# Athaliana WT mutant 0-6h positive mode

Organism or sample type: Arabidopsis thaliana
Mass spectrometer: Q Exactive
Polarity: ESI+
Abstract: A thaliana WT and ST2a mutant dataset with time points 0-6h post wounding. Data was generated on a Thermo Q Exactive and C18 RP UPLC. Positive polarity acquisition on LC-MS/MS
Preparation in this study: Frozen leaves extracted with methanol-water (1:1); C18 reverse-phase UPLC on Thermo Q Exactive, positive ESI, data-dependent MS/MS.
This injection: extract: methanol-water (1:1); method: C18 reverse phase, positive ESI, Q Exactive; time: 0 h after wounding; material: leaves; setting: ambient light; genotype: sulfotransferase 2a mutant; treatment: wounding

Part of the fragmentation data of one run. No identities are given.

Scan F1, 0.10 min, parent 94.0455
Dominant: [71.0297]
Major: [62.0244]
Minor: [67.0297 80.0350]

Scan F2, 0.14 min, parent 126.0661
Dominant: [84.9602]
Major: [56.9654]
Minor: [102.9706]

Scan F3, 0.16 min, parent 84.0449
Dominant: [84.0450]
Major: [56.0501]

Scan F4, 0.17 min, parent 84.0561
Dominant: [84.0562]
Minor: [56.0502]
Trace: [67.0549]

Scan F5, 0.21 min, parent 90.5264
Dominant: [56.9655]
Minor: [70.0131 79.0184]

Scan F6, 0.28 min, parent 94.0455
Dominant: [71.0297]
Major: [62.0245]
Minor: [67.0296 80.0348]

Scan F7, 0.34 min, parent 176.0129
Dominant: [97.0080 125.0026]
Major: [78.9976 106.9922 158.0028 176.0133]
Minor: [60.9871 63.0028 81.0010 88.9530]

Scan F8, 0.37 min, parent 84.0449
Dominant: [84.0449]
Major: [56.0501]

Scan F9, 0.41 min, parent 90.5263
Dominant: [56.9655]
Minor: [70.0133 79.0185]

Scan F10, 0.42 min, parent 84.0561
Dominant: [84.0562]
Major: [56.0502]

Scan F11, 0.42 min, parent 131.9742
Dominant: [61.0113 99.0037 122.0194]
Major: [60.9871 78.9975 97.0080]
Minor: [56.9655 68.0501 72.9377 80.9933 90.9038 93.0371 94.0365]

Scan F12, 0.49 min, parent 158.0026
Dominant: [97.0080 125.0027]
Major: [54.9475 70.9424 78.9976 106.9923 111.9686 129.9790]
Minor: [60.9870 63.0027 67.0549 74.0242 88.9528 112.0759 113.0600]

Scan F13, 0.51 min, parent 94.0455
Dominant: [71.0297]
Major: [62.0245]
Minor: [67.0297]

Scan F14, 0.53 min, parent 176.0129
Dominant: [97.0080 125.0026]
Major: [78.9976 106.9922 158.0029 176.0133]
Minor: [60.9871 84.9602 122.0194]

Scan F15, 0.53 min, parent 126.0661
Dominant: [84.9602]
Major: [56.9655]
Minor: [102.9706]

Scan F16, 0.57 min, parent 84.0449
Dominant: [84.0450]
Major: [56.0501]

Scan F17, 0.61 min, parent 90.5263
Dominant: [56.9655]
Minor: [70.0132 79.0184]

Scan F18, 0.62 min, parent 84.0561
Dominant: [84.0562]
Minor: [56.0501]
Trace: [67.0296]

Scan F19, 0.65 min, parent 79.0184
Dominant: [56.9655]
Major: [67.5105]
Minor: [58.5053 63.9984 76.5156 79.0218]

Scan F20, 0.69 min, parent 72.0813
Dominant: [72.0814]
Major: [55.0549]
Minor: [55.0185 57.0580]

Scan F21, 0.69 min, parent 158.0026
Dominant: [97.0080 125.0027]
Major: [54.9476 70.9424 78.9976 106.9923 111.9686 129.9789]
Minor: [67.0549 74.0242 88.9529 112.0759 113.0600]

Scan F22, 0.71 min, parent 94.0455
Dominant: [71.0297]
Major: [62.0245]

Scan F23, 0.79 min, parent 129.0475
Dominant: [93.0371]
Major: [75.0266]
Minor: [71.9299 84.9601 85.0765 97.0080 107.9505 125.9611]

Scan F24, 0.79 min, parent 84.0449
Dominant: [84.0449]
Major: [56.0501]

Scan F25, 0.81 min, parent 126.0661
Dominant: [84.9602]
Major: [56.9655]
Minor: [102.9706]

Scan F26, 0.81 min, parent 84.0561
Dominant: [84.0562]
Minor: [56.0501]

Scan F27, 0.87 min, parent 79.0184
Dominant: [56.9655]
Major: [67.5105]
Minor: [58.5053 63.9984 79.0217]

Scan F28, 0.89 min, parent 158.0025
Dominant: [97.0080 125.0026]
Major: [54.9475 70.9424 78.9976 106.9922 111.9686 129.9790]
Minor: [60.9871 74.0242 88.9528]

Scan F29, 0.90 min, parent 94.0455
Dominant: [71.0297]
Major: [62.0244]
Minor: [67.0297]

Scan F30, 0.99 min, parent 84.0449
Dominant: [84.0449]
Major: [56.0501]
Trace: [67.0297]

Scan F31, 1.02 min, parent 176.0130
Dominant: [97.0080 125.0026]
Major: [78.9975 106.9922 158.0026]
Minor: [60.9871 63.0028 84.9602 88.9530 111.9687 122.0194 176.0132]

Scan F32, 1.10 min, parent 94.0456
Dominant: [71.0297]
Major: [62.0244]
Minor: [67.0297 80.0350]

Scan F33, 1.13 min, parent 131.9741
Dominant: [61.0113 99.0037 122.0194]
Major: [60.9871 78.9976 97.0080]
Minor: [68.0501 72.9377 80.9933 86.0969 90.9037 94.0366]

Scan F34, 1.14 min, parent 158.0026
Dominant: [97.0080 125.0027]
Major: [54.9475 70.9424 78.9976 106.9922 111.9686 129.9789]
Minor: [60.9871 67.0548 74.0242 88.9528 139.9634]

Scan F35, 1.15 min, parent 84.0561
Dominant: [84.0562]
Minor: [56.0501]
Trace: [67.0297]

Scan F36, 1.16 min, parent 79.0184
Dominant: [56.9654]
Major: [67.5105]
Minor: [58.5052 63.9983 76.5158 79.0217]

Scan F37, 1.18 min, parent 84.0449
Dominant: [84.0450]
Major: [56.0501]
Trace: [67.0548]

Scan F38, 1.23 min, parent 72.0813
Dominant: [72.0814]
Major: [55.0549]
Minor: [57.0579]
Trace: [53.0393 55.0185]

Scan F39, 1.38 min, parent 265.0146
Dominant: [162.9937 218.9835]
Major: [116.9885 134.9989 190.9886 200.9729]
Minor: [98.9781 144.9831 153.0094 172.9780]

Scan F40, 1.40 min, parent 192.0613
Dominant: [128.0194]
Major: [68.9828 82.0143 86.9932 100.0247 105.0036]
Minor: [84.9602 110.0089 118.0351 132.9028 146.0298]

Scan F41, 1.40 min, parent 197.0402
Dominant: [128.0194]
Major: [68.9827 82.0143 86.9932 100.0247 105.0036]
Minor: [110.0089 118.0351 146.0297]

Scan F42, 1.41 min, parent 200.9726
Dominant: [84.9602]
Major: [56.9655 134.9989 162.9937 190.9886]
Minor: [86.9932 102.9706 105.0037 113.9865 116.9885 131.9968 144.9832 150.0074 153.0094 155.0129 173.0233 174.0073 183.0078 200.9729]

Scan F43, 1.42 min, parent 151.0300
Dominant: [69.9836 83.0151 129.0200]
Major: [68.9828 82.0143 87.9940 101.0255 111.0098]
Minor: [83.0176 86.9932 92.9501 100.0247 106.0044 110.0090 111.0123 128.0194]

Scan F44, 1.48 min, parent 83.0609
Dominant: [71.0297 72.0285]
Major: [62.0244 63.0232 83.0609]
Minor: [51.0169 59.9992 60.0222]

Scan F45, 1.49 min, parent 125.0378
Dominant: [88.9531]
Major: [60.9583 102.0222]
Minor: [56.9654 70.9803 84.0118 88.9907 97.0764 106.9634 107.0010 120.0326]

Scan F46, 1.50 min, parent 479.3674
Dominant: [84.9602 158.9277 176.9382 232.9280]
Major: [130.9330 204.9332 250.9385 362.8858]
Minor: [56.9655 102.9706 186.9225 194.9487 214.9173 216.9505 222.9436 233.9321 234.9611 346.9082 380.8962]

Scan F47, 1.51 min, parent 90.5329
Dominant: [56.9655]
Minor: [70.0132 79.0184]

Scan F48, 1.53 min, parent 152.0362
Dominant: [70.9803 84.0118 88.9907 130.0169]
Major: [102.0222 107.0011 112.0065]
Minor: [120.0326 148.0273]

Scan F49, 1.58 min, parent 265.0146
Dominant: [218.9834]
Major: [116.9885 134.9989 144.9832 162.9936 190.9886 200.9729]
Minor: [98.9781 126.9727 172.9780]

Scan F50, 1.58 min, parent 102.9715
Dominant: [60.9583]
Major: [56.9654 81.0149]
Minor: [72.0096 79.0184 84.9602 85.9635]

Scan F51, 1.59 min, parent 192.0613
Dominant: [128.0193]
Major: [68.9827 82.0143 86.9932 100.0247 110.0089]
Minor: [105.0035 118.0350 132.9027 146.0297]

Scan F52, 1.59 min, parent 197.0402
Dominant: [128.0193]
Major: [68.9827 82.0143 86.9932 100.0247 110.0089]
Minor: [105.0035 146.0297]

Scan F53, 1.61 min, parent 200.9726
Dominant: [84.9602]
Major: [56.9654 134.9989 162.9937 190.9886]
Minor: [98.9782 102.9706 113.9864 116.9885 131.9967 144.9831 153.0094 155.0129 173.0235 174.0073 183.0076 200.9729]

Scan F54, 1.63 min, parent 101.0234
Dominant: [56.9655]
Major: [70.0132 79.0184]

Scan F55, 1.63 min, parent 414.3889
Dominant: [84.9603 158.9277 176.9383 232.9280]
Major: [130.9330 204.9331 216.9508 250.9383 262.9236]
Minor: [56.9654 102.9706 194.9486 206.9338 214.9175 222.9437 234.9608 246.9457 272.9077 274.9409 290.9180 362.8858 404.8986]

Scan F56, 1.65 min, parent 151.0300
Dominant: [69.9836 83.0151 129.0200]
Major: [68.9828 82.0143 86.9932 87.9940 101.0256 111.0098 128.0194]
Minor: [83.0176 100.0247 101.0280 106.0044 110.0090 111.0123 147.0303]

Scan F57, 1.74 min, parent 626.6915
Dominant: [122.9247 206.8857]
Minor: [290.8469]

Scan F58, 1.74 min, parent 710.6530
Dominant: [122.9247 206.8857]
Major: [290.8469]

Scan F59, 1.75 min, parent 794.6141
Dominant: [122.9247 206.8858]
Major: [290.8470]

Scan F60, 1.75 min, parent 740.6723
Dominant: [122.9247]
Major: [206.8857 236.9046 320.8658 336.8434]
Minor: [252.8820]
